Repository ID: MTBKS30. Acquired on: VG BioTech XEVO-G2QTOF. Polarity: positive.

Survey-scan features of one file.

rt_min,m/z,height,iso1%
8.06,158.002,3.4e2,-
8.06,91.503,2.7e2,-
8.06,147.932,1.8e2,-
8.07,279.231,2.0e2,-
8.08,213.187,2.7e2,-
8.08,269.212,2.3e2,-
8.08,171.143,1.5e2,-
8.08,112.520,2.6e2,-
8.08,295.225,3.0e2,-
8.08,102.030,1.4e2,-
8.09,284.911,1.5e2,-
8.10,130.049,2.5e2,-
8.10,251.200,1.9e2,-
8.10,106.086,1.5e2,-
8.10,111.115,1.4e2,-
8.10,154.966,1.3e2,-
8.11,141.983,2.1e2,-
8.11,188.959,1.8e2,-
8.11,131.533,1.6e2,-
8.11,195.992,2.2e2,-
8.11,251.203,1.5e2,-
8.12,129.130,2.7e2,-
8.12,153.126,1.7e2,-
8.12,129.126,2.3e2,-
8.12,186.960,1.5e2,-
8.12,169.087,1.4e2,-
8.12,178.992,1.4e2,-
8.12,165.982,1.3e2,-
8.13,449.234,4.7e2,-
8.13,158.961,4.2e2,-
8.13,186.984,2.3e2,-
8.13,223.987,2.3e2,-
8.13,91.502,1.3e2,-
8.15,281.247,4.1e2,-
8.15,139.985,3.6e2,-
8.15,297.240,1.6e2,-
8.16,449.242,2.8e2,-
8.16,419.262,2.5e2,-
8.16,269.215,1.9e2,-
8.16,90.504,4.2e2,-
8.16,190.957,2.4e2,-
8.16,147.932,2.1e2,-
8.16,148.062,1.8e2,-
8.16,101.071,1.4e2,-
8.17,184.983,4.6e2,-
8.17,437.267,1.6e2,-
8.18,453.262,4.3e2,18
8.18,297.233,1.9e2,-
8.18,500.339,1.3e2,-
8.18,139.988,3.8e2,-
8.18,470.289,3.0e2,-
8.18,140.989,1.4e2,-
8.18,435.248,4.2e2,-
8.18,283.165,3.0e2,-
8.18,514.337,1.6e2,-
8.19,449.232,3.5e2,37
8.19,283.173,2.8e2,-
8.19,227.203,1.4e2,-
8.19,436.260,1.4e2,-
8.19,158.003,4.3e2,-
8.19,169.084,1.9e2,-
8.19,265.164,1.5e2,-
8.20,486.288,3.8e2,-
8.20,223.989,2.8e2,-
8.20,435.256,2.1e2,-
8.20,514.308,3.4e2,-
8.21,130.006,2.8e2,-
8.21,251.199,2.4e2,-
8.21,469.283,1.7e2,-
8.21,279.238,1.3e2,-
8.21,233.190,3.5e2,-
8.21,525.247,2.5e2,-
8.21,153.129,1.7e2,-
8.21,498.315,1.5e2,-
8.22,149.933,2.4e2,-
8.22,491.229,2.1e2,-
8.22,110.020,2.7e2,-
8.23,325.232,5.2e2,-
8.23,251.203,3.3e2,-
8.23,131.532,1.8e2,-
8.23,195.993,1.5e2,-
8.23,307.225,1.5e2,-
8.23,283.167,1.3e2,-
8.24,140.995,1.6e2,-
8.24,227.195,1.5e2,-
8.24,188.959,1.9e2,-
8.24,171.142,1.9e2,-
8.24,149.929,1.7e2,-
8.24,199.171,1.6e2,-
8.25,186.978,3.1e2,-
8.25,177.163,1.5e2,-
8.25,335.194,1.3e2,-
8.25,251.197,2.3e2,-
8.25,269.190,1.8e2,-
8.25,281.243,1.6e2,-
8.26,281.248,3.4e2,-
8.26,158.002,3.4e2,-
8.26,297.242,2.5e2,-
8.26,188.956,2.4e2,-
8.26,141.983,1.6e2,-
8.27,158.964,3.0e2,-
8.27,156.994,1.9e2,-
8.27,295.225,1.6e2,-
8.27,285.185,3.5e2,-
8.27,91.506,1.4e2,-
8.27,195.995,1.4e2,-
8.28,285.192,4.9e2,-
8.28,518.358,2.2e2,-
8.28,223.989,2.1e2,-
8.28,130.052,1.7e2,-
8.28,128.951,1.4e2,-
8.28,158.961,4.8e2,-
8.28,111.517,1.9e2,-
8.28,157.997,1.8e2,-
8.28,267.164,1.7e2,-
8.29,171.101,3.0e2,-
8.29,186.986,2.2e2,-
8.29,94.045,1.7e2,-
8.30,267.176,2.3e2,-
8.30,511.241,1.7e2,-
8.30,281.247,3.6e2,-
8.30,130.008,2.2e2,-
8.30,490.313,2.1e2,-
8.30,518.337,1.4e2,-
8.32,199.166,4.1e2,-
8.32,223.984,2.3e2,-
8.32,190.959,1.9e2,-
8.33,188.958,2.7e2,-
8.33,90.511,2.1e2,-
8.33,227.199,1.7e2,-
8.33,111.117,2.4e2,-
8.33,156.990,2.3e2,-
8.33,101.071,1.5e2,-
8.34,186.982,2.7e2,-
8.34,169.086,1.8e2,-
8.35,163.040,2.2e2,-
8.35,163.037,2.6e2,-
8.35,130.049,2.2e2,-
8.36,158.957,1.8e2,-
8.36,190.957,1.8e2,-
8.36,213.183,1.6e2,-
8.37,199.169,2.9e2,-
8.37,91.502,2.0e2,-
8.37,169.978,1.7e2,-
8.38,131.533,2.2e2,-
8.38,267.173,2.0e2,-
8.38,211.171,1.7e2,-
8.38,147.927,1.5e2,-
8.38,185.154,1.4e2,-
8.38,163.044,1.4e2,-
8.38,251.199,1.3e2,-
8.39,279.235,3.0e2,-
8.39,188.960,2.2e2,-
8.39,195.995,1.5e2,-
8.39,354.268,1.5e2,-
8.39,297.248,2.4e2,-
8.39,90.509,1.8e2,-
8.39,141.986,1.7e2,-
8.40,110.020,2.8e2,-
8.40,443.309,2.6e2,-
8.40,367.154,2.0e2,-
8.40,368.149,1.6e2,-
8.40,350.182,1.4e2,-
8.40,261.223,1.4e2,-
8.41,353.265,3.5e2,-
8.41,186.981,2.1e2,-
8.41,90.505,5.3e2,-
8.41,297.241,2.7e2,-
8.41,113.017,2.7e2,-
8.42,148.062,2.2e2,-
8.42,295.231,1.4e2,-
8.42,141.983,2.0e2,-
8.42,128.951,1.7e2,-
8.42,147.933,1.6e2,-
8.42,211.169,1.3e2,-
8.43,188.956,1.9e2,-
8.43,199.169,1.6e2,-
8.43,171.146,1.5e2,-
8.43,163.039,3.1e2,-
8.43,156.993,1.7e2,-
8.44,353.269,2.4e2,-
8.44,140.998,1.7e2,-
8.44,186.955,1.4e2,-
8.44,158.962,3.6e2,-
8.44,195.994,1.8e2,-
8.44,227.198,1.6e2,-
8.44,149.934,1.6e2,-
8.44,335.193,1.4e2,-
8.45,251.203,1.9e2,-
8.45,227.203,1.6e2,-
8.46,158.002,3.3e2,-
8.46,91.504,2.0e2,-
8.46,102.034,1.4e2,-
8.46,353.210,1.3e2,-
8.46,281.241,2.2e2,-
8.46,156.990,1.8e2,-
8.46,169.974,1.6e2,-
8.46,158.958,3.4e2,-
8.46,223.988,1.7e2,-
8.46,213.184,1.4e2,-
8.47,182.962,1.7e2,-
8.47,113.013,1.3e2,-
8.50,279.232,5.0e2,-
8.50,499.327,2.4e2,-
8.51,90.502,1.4e2,-
8.52,498.320,4.5e2,-
8.52,435.251,3.3e2,28
8.52,470.288,1.8e2,-
8.52,295.226,1.5e2,-
8.52,476.268,1.4e2,-
8.52,181.124,5.1e2,-
8.52,213.147,4.3e2,-
8.52,519.325,2.5e2,-
8.52,149.928,1.4e2,-
8.52,417.241,4.1e2,-
8.52,188.956,2.1e2,-
8.53,417.248,2.7e2,-
8.53,281.249,2.4e2,-
8.53,130.048,1.7e2,-
8.53,470.280,1.5e2,-
8.54,435.260,1.4e2,-
8.54,169.086,2.1e2,-
8.54,182.961,1.5e2,-
8.54,199.166,1.4e2,-
8.55,181.120,3.4e2,-
8.56,113.018,2.9e2,-
8.56,112.519,2.6e2,-
8.56,158.002,2.4e2,-
8.56,227.200,1.9e2,-
8.56,195.175,1.4e2,-
8.56,128.949,1.4e2,-
8.56,94.044,1.7e2,-
8.56,355.102,1.6e2,-
8.56,147.933,1.5e2,-
8.56,149.935,1.5e2,-
8.56,195.996,1.4e2,-
8.56,518.309,2.5e2,-
8.56,188.960,2.2e2,-
8.58,281.251,2.4e2,-
8.58,130.009,1.6e2,-
8.58,153.129,1.5e2,-
8.58,163.040,2.7e2,-
8.58,213.152,2.1e2,-
8.58,148.060,2.1e2,-
8.58,181.122,2.1e2,-
8.58,188.954,1.7e2,-
8.59,297.240,2.6e2,-
8.59,518.318,1.9e2,-
8.59,227.198,1.5e2,-
8.59,110.019,2.3e2,-
8.59,190.957,1.6e2,-
8.60,158.004,2.0e2,-
8.60,453.256,1.6e2,-
8.60,186.981,4.2e2,-
8.60,141.979,1.7e2,-
8.61,281.248,2.8e2,-
8.62,156.990,2.8e2,-
8.62,113.017,3.0e2,-
8.63,147.931,2.0e2,-
8.63,94.048,1.3e2,-
8.63,182.960,1.8e2,-
8.64,158.960,4.0e2,-
8.64,227.200,1.9e2,-
8.65,111.518,2.9e2,-
8.67,110.020,2.8e2,-
8.67,112.519,2.7e2,-
8.67,141.981,1.8e2,-
8.67,178.991,1.5e2,-
8.68,148.062,2.1e2,-
8.68,186.986,1.9e2,-
8.68,293.213,1.6e2,-
8.68,169.090,1.3e2,-
8.68,130.008,1.5e2,-
8.69,518.325,2.0e2,-
8.69,171.147,1.7e2,-
8.69,199.174,1.6e2,-
8.69,167.997,1.4e2,-
8.69,355.106,1.3e2,-
8.69,281.251,2.4e2,-
8.69,279.226,2.2e2,-
8.69,91.503,2.2e2,-
8.69,188.957,1.6e2,-
8.70,297.247,2.3e2,-
8.70,153.130,2.1e2,-
8.70,163.037,3.0e2,-
8.71,279.236,2.4e2,-
8.71,437.273,2.3e2,-
8.71,190.958,2.0e2,-
8.71,281.244,2.3e2,-
8.71,148.061,1.5e2,-
8.72,227.199,2.7e2,-
8.72,224.165,1.5e2,-
8.72,253.218,1.4e2,-
8.73,437.267,2.1e2,-
8.73,94.045,1.9e2,-
8.74,131.533,2.0e2,-
8.75,188.956,2.6e2,-
8.75,109.520,1.4e2,-
8.75,112.516,2.1e2,-
8.75,154.990,1.4e2,-
8.76,148.057,2.3e2,-
8.76,153.129,1.4e2,-
8.78,186.979,3.0e2,-
8.78,149.931,2.2e2,-
8.78,188.959,2.1e2,-
8.78,147.930,1.8e2,-
8.78,169.978,1.4e2,-
8.78,111.519,5.4e2,-
8.78,437.260,1.5e2,-
8.79,140.996,1.9e2,-
8.79,297.241,2.8e2,33
8.79,131.531,1.8e2,-
8.80,165.979,1.4e2,-
8.80,141.986,1.8e2,-
8.80,227.201,1.5e2,-
8.81,130.050,2.0e2,-
8.81,455.290,1.7e2,-
8.82,195.992,1.6e2,-
8.82,165.983,1.8e2,-
8.82,455.282,1.6e2,-
8.85,437.272,1.8e2,-
8.85,102.033,1.3e2,-
8.85,131.533,2.1e2,-
8.85,188.954,1.4e2,-
8.86,281.246,2.2e2,-
8.86,163.042,1.6e2,-
8.87,130.047,1.7e2,-
8.87,142.988,1.5e2,-
8.87,227.199,1.8e2,-
8.87,130.054,1.7e2,-
8.87,140.998,1.7e2,-
8.88,186.981,3.7e2,-
8.88,223.988,2.1e2,-
8.88,149.933,1.6e2,-
8.89,91.505,3.5e2,-
8.89,163.043,2.2e2,-
8.89,195.989,1.6e2,-
8.90,163.036,2.2e2,-
8.90,190.957,1.8e2,-
8.90,213.188,1.4e2,-
8.90,186.987,2.0e2,-
8.90,130.008,1.5e2,-
8.90,227.201,1.4e2,-
8.91,148.060,2.4e2,-
8.91,130.050,1.6e2,-
8.92,224.162,1.8e2,-
8.92,112.518,3.1e2,-
8.92,147.931,2.0e2,-
8.92,284.907,1.6e2,-
8.92,130.047,2.2e2,-
8.92,140.994,1.6e2,-
8.93,158.002,1.9e2,-
8.93,91.507,1.6e2,-
8.93,111.520,4.1e2,-
8.93,158.960,2.4e2,-
8.94,151.034,1.6e2,-
8.94,195.994,1.5e2,-
8.94,131.535,1.7e2,-
8.94,449.112,1.4e2,-
8.95,223.992,1.9e2,-
8.95,188.959,1.9e2,-
8.96,156.993,2.4e2,-
8.96,158.004,2.0e2,-
8.96,141.980,1.9e2,-
8.96,149.930,2.0e2,-
8.96,140.997,1.8e2,-
8.96,190.961,1.3e2,-
8.97,156.987,1.6e2,-
8.97,158.957,1.8e2,-
8.97,148.059,1.7e2,-
8.98,281.243,2.5e2,-
8.98,141.984,2.2e2,-
8.98,223.986,2.2e2,-
8.98,163.038,2.1e2,-
8.98,353.211,1.6e2,-
8.98,169.086,1.9e2,-
8.98,169.980,1.5e2,-
8.98,335.202,1.4e2,-
8.99,277.216,1.8e2,-
9.00,186.979,3.3e2,-
9.00,158.001,2.2e2,-
9.00,147.931,2.0e2,-
9.00,190.956,1.8e2,-
9.00,151.038,1.4e2,-
9.02,109.520,2.0e2,-
9.02,148.062,1.8e2,-
9.02,281.247,2.4e2,-
9.03,279.230,2.8e2,-
9.03,223.990,2.1e2,-
9.03,94.045,1.6e2,-
9.03,153.124,1.4e2,-
9.03,130.005,1.3e2,-
9.04,171.147,2.0e2,-
9.04,130.051,1.6e2,-
9.04,115.962,1.4e2,-
9.04,102.034,1.3e2,-
9.05,279.234,2.5e2,-
9.05,169.084,1.3e2,-
9.06,110.020,3.0e2,-
9.06,91.504,2.5e2,-
